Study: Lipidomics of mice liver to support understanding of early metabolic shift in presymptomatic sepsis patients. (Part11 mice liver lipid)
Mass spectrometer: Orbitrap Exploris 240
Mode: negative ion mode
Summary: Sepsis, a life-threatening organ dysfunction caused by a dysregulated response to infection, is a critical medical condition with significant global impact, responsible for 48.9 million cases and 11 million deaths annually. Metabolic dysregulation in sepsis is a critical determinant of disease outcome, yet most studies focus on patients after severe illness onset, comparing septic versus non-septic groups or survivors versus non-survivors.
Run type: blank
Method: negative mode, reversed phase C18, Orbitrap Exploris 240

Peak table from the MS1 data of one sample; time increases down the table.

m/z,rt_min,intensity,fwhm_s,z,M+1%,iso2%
328.753,0.62,2.8e4,7,-,-,-
297.004,0.62,2.7e4,40,-,-,-
328.995,0.63,4.4e4,3,-,-,-
694.788,0.63,3.0e4,7,-,-,-
200.920,0.63,2.8e4,13,-,-,-
728.751,0.63,2.8e4,8,-,-,-
764.780,0.63,2.6e4,11,-,-,-
590.834,0.64,5.7e4,7,-,-,-
225.025,0.64,5.4e4,3,-,-,-
339.956,0.64,4.2e4,3,-,-,-
277.184,0.64,3.4e4,25,-,-,-
246.853,0.64,3.3e4,8,-,-,-
291.200,0.64,3.3e4,25,-,-,-
587.837,0.64,3.2e4,25,-,-,-
238.944,0.64,2.9e4,7,-,-,-
768.729,0.64,2.7e4,9,-,-,-
225.008,0.65,8.1e4,3,-,-,-
331.924,0.65,5.3e4,3,-,-,-
355.009,0.65,4.8e4,3,-,-,-
272.959,0.65,3.3e4,7,-,-,-
210.943,0.65,3.2e4,23,-,-,-
258.959,0.65,3.0e4,8,-,-,-
212.953,0.65,2.9e4,7,-,-,-
306.909,0.65,2.8e4,6,-,-,-
312.913,0.65,2.6e4,7,-,-,-
375.932,0.66,8.4e4,4,-,-,-
224.027,0.66,8.1e4,4,-,-,-
301.931,0.66,6.7e4,3,-,-,-
322.887,0.66,6.4e4,9,-,-,-
325.017,0.66,6.3e4,3,-,-,-
309.963,0.66,6.3e4,3,-,-,-
297.022,0.66,5.7e4,3,-,-,-
242.176,0.66,5.3e4,3,-,-,-
253.015,0.66,5.1e4,3,-,-,-
377.930,0.66,4.4e4,3,-,-,-
518.794,0.66,2.8e4,5,-,-,-
324.882,0.66,2.6e4,9,-,-,-
327.015,0.67,5.9e4,3,-,-,-
592.778,0.67,3.8e4,5,-,-,-
326.755,0.67,3.6e4,9,-,-,-
582.821,0.67,3.6e4,7,-,-,-
503.863,0.67,2.9e4,15,-,-,-
299.866,0.67,2.8e4,3,-,-,-
373.904,0.67,2.6e4,9,-,-,-
246.965,0.68,2.7e4,7,-,-,-
650.791,0.68,2.6e4,6,-,-,-
390.873,0.69,4.1e4,8,-,-,-
234.761,0.70,7.5e4,5,-,-,-
405.943,0.70,7.2e4,3,-,-,-
830.762,0.70,4.4e4,9,-,-,-
413.975,0.72,4.5e4,3,-,-,-
255.770,0.72,3.4e4,9,-,-,-
236.759,0.72,3.3e4,8,-,-,-
712.774,0.76,8.5e4,7,-,-,-
508.816,0.78,8.7e4,70,-,-,-
706.759,0.80,7.3e4,14,-,-,-
638.773,0.80,6.4e4,41,-,-,-
560.819,0.81,8.0e4,42,-,-,-
399.901,0.81,7.8e4,3,-,-,-
229.874,0.81,7.1e4,2,-,-,-
836.717,0.81,3.5e4,37,-,-,-
592.777,0.81,2.9e4,3,-,-,-
459.039,0.82,8.4e4,9,1,46,-
306.909,0.82,3.4e4,3,-,-,-
696.793,0.82,3.2e4,9,-,-,-
648.790,0.84,3.6e4,4,-,-,-
622.789,0.84,3.0e4,3,-,-,-
619.786,0.86,3.6e4,20,-,-,-
421.226,0.87,7.9e4,5,-,-,-
451.968,0.87,6.4e4,3,-,-,-
334.939,0.87,5.1e4,79,-,-,-
300.842,0.87,4.0e4,5,-,-,-
562.814,0.87,3.1e4,5,-,-,-
460.949,0.88,6.9e4,5,-,-,-
590.834,0.88,6.8e4,27,-,-,-
442.025,0.88,6.3e4,3,-,-,-
427.031,0.88,4.8e4,4,-,-,-
326.755,0.88,4.6e4,7,-,-,-
514.892,0.88,3.0e4,6,-,-,-
201.848,0.88,2.6e4,54,-,-,-
836.778,0.89,4.4e4,9,-,-,-
519.849,0.89,3.5e4,30,-,-,-
566.775,0.89,3.1e4,13,-,-,-
342.886,0.89,3.0e4,10,-,-,-
266.952,0.89,2.8e4,14,-,-,-
222.899,0.89,2.6e4,10,-,-,-
650.791,0.90,4.4e4,10,-,-,-
666.060,0.90,3.6e4,5,-,-,-
658.821,0.90,3.6e4,7,-,-,-
355.014,0.90,2.6e4,5,-,-,-
387.037,0.92,8.1e4,2,-,-,-
210.012,0.92,7.3e4,3,-,-,-
381.985,0.92,6.0e4,2,-,-,-
830.762,0.92,4.6e4,32,-,-,-
242.898,0.92,3.5e4,24,-,-,-
463.852,0.92,3.2e4,5,-,-,-
421.841,0.92,2.7e4,9,-,-,-
438.864,0.93,4.2e4,11,-,-,-
362.934,0.94,5.6e4,7,-,-,-
506.851,0.94,3.0e4,34,-,-,-
438.893,0.95,4.5e4,11,-,-,-
762.775,0.95,4.3e4,15,-,-,-
280.905,0.95,3.5e4,12,-,-,-
318.023,0.95,2.7e4,30,-,-,-
253.960,0.96,4.1e4,42,-,-,-
326.188,0.96,4.0e4,14,-,-,-
433.044,0.96,3.9e4,3,-,-,-
694.787,0.96,3.2e4,58,-,-,-
436.816,0.96,3.1e4,4,-,-,-
494.829,0.96,3.1e4,8,-,-,-
231.871,0.96,2.9e4,6,-,-,-
293.179,0.97,4.0e4,4,-,-,-
898.749,1.00,3.0e4,14,-,-,-
474.998,1.01,6.8e4,8,-,-,-
228.846,1.03,4.6e4,70,-,-,-
718.779,1.03,3.2e4,28,-,-,-
200.859,1.04,5.7e4,15,-,-,-
622.791,1.05,4.4e4,13,-,-,-
553.048,1.06,6.0e4,3,-,-,-
547.073,1.06,5.2e4,3,-,-,-
419.896,1.06,2.7e4,24,-,-,-
499.907,1.08,8.3e4,3,-,-,-
515.956,1.08,7.5e4,3,-,-,-
533.021,1.08,6.4e4,3,-,-,-
571.054,1.08,4.1e4,3,-,-,-
534.019,1.08,3.9e4,3,-,-,-
571.973,1.08,3.6e4,3,-,-,-
324.758,1.08,3.5e4,34,-,-,-
780.756,1.08,2.8e4,14,-,-,-
832.701,1.08,2.6e4,5,-,-,-
227.796,1.09,2.6e4,22,-,-,-
722.734,1.13,2.6e4,4,-,-,-
492.831,1.15,6.4e4,75,-,-,-
544.839,1.17,3.1e4,19,-,-,-
257.955,1.18,5.5e4,12,-,-,-
258.952,1.21,4.2e4,80,-,-,-
349.944,1.21,2.7e4,16,-,-,-
557.816,1.22,3.4e4,32,-,-,-
549.053,1.25,4.2e4,3,-,-,-
768.729,1.25,2.8e4,14,-,-,-
522.826,1.25,2.7e4,10,-,-,-
497.946,1.26,7.9e4,3,1,45,93
518.004,1.26,6.3e4,3,-,-,-
280.825,1.26,2.7e4,16,-,-,-
592.776,1.27,2.7e4,24,-,-,-
212.911,1.28,7.5e4,75,-,-,-
562.816,1.29,3.3e4,12,-,-,-
571.851,1.29,2.6e4,27,-,-,-
842.731,1.30,3.0e4,49,-,-,-
334.915,1.30,2.8e4,27,-,-,-
528.863,1.31,5.1e4,47,-,-,-
582.803,1.31,3.5e4,4,-,-,-
299.866,1.31,3.0e4,72,-,-,-
566.775,1.33,3.0e4,17,-,-,-
532.019,1.35,4.5e4,5,-,-,-
696.794,1.36,3.4e4,48,-,-,-
312.857,1.36,3.2e4,42,-,-,-
263.852,1.36,2.8e4,67,-,-,-
904.706,1.36,2.8e4,22,-,-,-
658.821,1.37,3.1e4,31,-,-,-
214.849,1.37,2.7e4,21,-,-,-
587.837,1.37,2.6e4,25,-,-,-
203.978,1.38,4.4e4,73,-,-,-
549.017,1.38,2.7e4,3,-,-,-
563.033,1.39,8.0e4,3,1,33,-
295.043,1.39,4.5e4,64,-,-,-
328.753,1.39,3.2e4,57,-,-,-
758.766,1.39,3.1e4,43,-,-,-
212.946,1.40,4.9e4,33,-,-,-
284.950,1.40,3.7e4,19,-,-,-
340.203,1.40,2.8e4,24,-,-,-
210.943,1.40,2.6e4,32,-,-,-
460.104,1.40,2.6e4,23,-,-,-
572.384,1.41,7.9e4,4,-,-,-
641.377,1.41,7.5e4,4,-,-,-
623.955,1.41,5.7e4,2,-,-,-
608.987,1.41,4.9e4,3,-,-,-
621.958,1.41,4.7e4,3,-,-,-
771.335,1.41,3.9e4,4,-,-,-
297.869,1.41,3.1e4,38,-,-,-
210.956,1.41,2.7e4,7,-,-,-
254.856,1.41,2.7e4,13,-,-,-
218.778,1.41,2.6e4,25,-,-,-
645.993,1.42,8.7e4,3,-,-,-
621.092,1.42,7.9e4,3,-,-,-
460.875,1.42,7.2e4,78,-,-,-
549.090,1.42,3.7e4,3,-,-,-
391.031,1.42,3.3e4,54,-,-,-
250.980,1.44,3.2e4,28,-,-,-
250.847,1.44,3.1e4,21,-,-,-
327.921,1.44,2.6e4,11,-,-,-
450.846,1.45,3.6e4,47,-,-,-
634.761,1.45,3.0e4,9,-,-,-
225.002,1.47,3.9e4,19,-,-,-
396.867,1.47,3.4e4,11,-,-,-
222.028,1.48,3.2e4,48,-,-,-
615.295,1.48,3.1e4,3,-,-,-
535.289,1.49,2.7e4,8,-,-,-
417.207,1.50,7.4e4,3,-,-,-
366.911,1.50,4.0e4,67,-,-,-
489.210,1.51,4.8e4,3,-,-,-
461.215,1.51,4.2e4,3,-,-,-
467.190,1.51,3.8e4,6,-,-,-
581.958,1.51,3.7e4,3,-,-,-
246.852,1.51,3.1e4,17,-,-,-
347.020,1.51,2.8e4,24,-,-,-
466.074,1.51,2.7e4,3,-,-,-
660.824,1.52,3.2e4,8,-,-,-
764.721,1.52,2.8e4,8,-,-,-
222.985,1.55,5.4e4,81,-,-,-
728.752,1.57,2.7e4,5,-,-,-
458.839,1.58,3.3e4,14,-,-,-
220.986,1.60,2.7e4,6,-,-,-
260.932,1.62,3.0e4,33,-,-,-
243.947,1.63,2.6e4,7,-,-,-
266.952,1.67,2.7e4,25,-,-,-
564.344,1.68,3.8e4,3,-,-,-
238.944,1.68,2.6e4,32,-,-,-
592.776,1.70,3.0e4,4,-,-,-
233.155,1.72,3.3e4,20,-,-,-
587.836,1.72,3.2e4,15,-,-,-
533.040,1.73,3.0e4,3,-,-,-
222.899,1.73,2.6e4,34,-,-,-
219.892,1.76,3.2e4,18,-,-,-
210.943,1.78,2.7e4,11,-,-,-
523.055,1.79,7.3e4,3,-,-,-
313.054,1.79,6.3e4,81,-,-,-
225.798,1.79,3.7e4,34,-,-,-
217.850,1.79,3.7e4,30,-,-,-
481.969,1.80,6.8e4,3,-,-,-
440.027,1.80,6.5e4,3,-,-,-
502.027,1.80,5.2e4,3,-,-,-
483.967,1.80,5.1e4,4,-,-,-
489.085,1.80,2.6e4,3,-,-,-
230.843,1.81,4.2e4,12,-,-,-
256.946,1.81,2.7e4,5,-,-,-
563.069,1.82,8.4e4,4,1,36,-
510.803,1.85,2.9e4,7,-,-,-
718.778,1.85,2.8e4,14,-,-,-
494.829,1.85,2.6e4,49,-,-,-
218.817,1.87,4.4e4,24,-,-,-
220.814,1.87,4.1e4,35,-,-,-
265.850,1.87,3.9e4,45,-,-,-
236.759,1.87,3.0e4,17,-,-,-
462.879,1.87,2.9e4,17,-,-,-
658.821,1.88,3.0e4,16,-,-,-
242.852,1.89,3.2e4,11,-,-,-
650.791,1.89,3.2e4,12,-,-,-
278.828,1.89,3.1e4,57,-,-,-
229.920,1.90,5.8e4,71,-,-,-
512.166,1.90,3.2e4,23,-,-,-
606.810,1.91,2.7e4,6,-,-,-
578.085,1.92,2.8e4,9,-,-,-
449.311,1.92,2.8e4,3,-,-,-
259.816,1.93,4.4e4,40,-,-,-
263.889,1.93,4.2e4,39,-,-,-
544.839,1.94,3.0e4,30,-,-,-
211.949,1.96,5.6e4,81,-,-,-
577.084,1.98,7.2e4,8,-,-,-
634.820,1.98,3.3e4,27,-,-,-
694.787,1.98,3.0e4,9,-,-,-
328.753,1.99,3.3e4,17,-,-,-
373.904,1.99,2.9e4,11,-,-,-
313.078,2.00,8.0e4,6,1,26,-
209.834,2.00,7.4e4,43,-,-,-
719.091,2.00,7.2e4,4,1,36,-
683.006,2.00,6.9e4,3,1,45,69
720.011,2.00,6.9e4,3,1,32,54
697.974,2.00,6.8e4,3,-,-,-
695.111,2.00,6.7e4,5,1,70,-
664.081,2.00,5.8e4,4,-,-,-
695.976,2.00,5.6e4,5,-,-,-
231.917,2.00,4.9e4,38,-,-,-
625.104,2.00,4.4e4,3,-,-,-
684.827,2.00,4.3e4,11,-,-,-
504.135,2.00,4.2e4,55,-,-,-
221.889,2.00,3.5e4,27,-,-,-
758.765,2.00,3.3e4,13,-,-,-
658.821,2.00,3.1e4,5,-,-,-
201.802,2.00,3.1e4,35,-,-,-
467.190,2.00,3.0e4,11,-,-,-
309.860,2.00,2.9e4,29,-,-,-
349.944,2.00,2.8e4,14,-,-,-
476.851,2.00,2.7e4,27,-,-,-
582.803,2.00,2.6e4,9,-,-,-
227.796,2.00,2.6e4,37,-,-,-
701.086,2.01,8.4e4,4,1,65,-
239.949,2.01,6.7e4,3,-,-,-
229.874,2.01,6.6e4,47,-,-,-
489.829,2.01,6.5e4,9,-,-,-
261.892,2.01,5.5e4,68,-,-,-
571.111,2.01,4.8e4,3,-,-,-
623.109,2.01,4.4e4,3,-,-,-
391.887,2.01,3.4e4,5,-,-,-
592.776,2.01,2.9e4,14,-,-,-
305.936,2.01,2.8e4,71,-,-,-
451.862,2.01,2.8e4,8,-,-,-
502.137,2.02,6.4e4,60,-,-,-
421.841,2.02,2.9e4,26,-,-,-
256.946,2.02,2.8e4,13,-,-,-
303.939,2.03,3.8e4,47,-,-,-
607.328,2.03,3.1e4,22,-,-,-
257.768,2.03,2.9e4,26,-,-,-
477.141,2.04,5.8e4,3,-,-,-
650.792,2.04,3.9e4,24,-,-,-
324.942,2.05,3.7e4,16,-,-,-
210.943,2.05,2.6e4,10,-,-,-
898.751,2.07,2.7e4,4,-,-,-
253.772,2.09,3.0e4,9,-,-,-
490.249,2.13,5.1e4,7,-,-,-
274.960,2.13,4.6e4,14,-,-,-
233.155,2.13,3.3e4,20,-,-,-
479.137,2.15,6.8e4,7,-,-,-
246.852,2.15,5.8e4,10,-,-,-
390.873,2.15,5.7e4,13,-,-,-
727.512,2.15,5.3e4,5,-,-,-
353.200,2.15,4.5e4,5,-,-,-
306.909,2.15,4.5e4,8,-,-,-
227.496,2.15,4.4e4,9,-,-,-
388.874,2.15,4.2e4,9,-,-,-
648.790,2.15,4.2e4,6,-,-,-
649.140,2.15,3.3e4,4,-,-,-
254.917,2.15,3.2e4,8,-,-,-
280.941,2.16,7.7e4,14,-,-,-
208.977,2.16,7.2e4,9,-,-,-
619.058,2.16,6.7e4,5,-,-,-
740.124,2.16,6.2e4,3,-,-,-
452.844,2.16,5.8e4,10,-,-,-
712.776,2.16,5.5e4,8,-,-,-
503.863,2.16,4.8e4,7,-,-,-
574.839,2.16,4.7e4,5,-,-,-
294.954,2.16,4.0e4,11,-,-,-
322.845,2.16,4.0e4,9,-,-,-
718.779,2.16,3.6e4,5,-,-,-
337.205,2.16,3.6e4,6,-,-,-
355.158,2.16,3.2e4,13,-,-,-
506.852,2.16,2.9e4,6,-,-,-
462.879,2.16,2.9e4,22,-,-,-
734.108,2.17,7.7e4,3,-,-,-
621.056,2.17,7.5e4,3,-,-,-
201.071,2.17,7.4e4,9,-,-,-
293.179,2.17,7.3e4,5,-,-,-
320.886,2.17,7.0e4,43,-,-,-
514.832,2.17,6.5e4,6,-,-,-
800.403,2.17,6.3e4,3,-,-,-
722.795,2.17,5.9e4,17,-,-,-
518.833,2.17,5.6e4,26,-,-,-
491.154,2.17,5.5e4,5,-,-,-
272.959,2.17,5.4e4,7,-,-,-
318.852,2.17,5.0e4,5,-,-,-
389.891,2.17,4.5e4,13,-,-,-
375.275,2.17,4.4e4,3,-,-,-
485.231,2.17,4.4e4,3,-,-,-
344.135,2.17,4.4e4,5,-,-,-
336.931,2.17,4.3e4,7,-,-,-
332.876,2.17,4.0e4,5,-,-,-
260.983,2.17,3.8e4,5,-,-,-
594.122,2.17,3.2e4,7,-,-,-
461.251,2.18,6.7e4,7,-,-,-
491.359,2.18,6.3e4,5,-,-,-
503.197,2.18,4.8e4,5,-,-,-
384.875,2.18,4.7e4,9,-,-,-
324.882,2.18,4.2e4,31,-,-,-
754.512,2.18,4.1e4,4,-,-,-
310.859,2.18,3.6e4,19,-,-,-
501.153,2.18,3.2e4,5,-,-,-
254.856,2.18,2.6e4,15,-,-,-
435.209,2.19,6.1e4,4,-,-,-
520.832,2.19,6.1e4,17,-,-,-
582.820,2.19,5.8e4,7,-,-,-
216.781,2.19,5.2e4,15,-,-,-
548.852,2.19,4.7e4,10,-,-,-
428.270,2.19,4.5e4,5,-,-,-
250.847,2.19,4.4e4,7,-,-,-
436.877,2.19,3.6e4,13,-,-,-
232.922,2.19,3.1e4,6,-,-,-
419.895,2.19,2.7e4,7,-,-,-
248.849,2.20,7.8e4,9,-,-,-
290.934,2.20,7.3e4,9,-,-,-
465.247,2.20,7.3e4,5,-,-,-
212.929,2.20,5.7e4,8,-,-,-
238.871,2.20,3.6e4,24,-,-,-
660.824,2.20,3.2e4,18,-,-,-
435.875,2.20,3.2e4,17,-,-,-
515.115,2.21,8.2e4,5,-,-,-
567.088,2.21,6.9e4,3,-,-,-
488.249,2.21,6.6e4,7,-,-,-
516.244,2.21,5.6e4,4,-,-,-
774.809,2.21,5.3e4,8,-,-,-
495.108,2.21,5.2e4,5,-,-,-
488.116,2.21,3.9e4,3,-,-,-
384.161,2.21,3.8e4,5,-,-,-
543.224,2.21,3.4e4,7,-,-,-
280.905,2.21,3.2e4,3,-,-,-
514.121,2.21,2.8e4,3,-,-,-
258.952,2.22,4.9e4,5,-,-,-
274.960,2.22,4.8e4,9,-,-,-
225.002,2.22,4.7e4,8,-,-,-
246.965,2.22,4.7e4,5,-,-,-
535.289,2.22,4.1e4,5,-,-,-
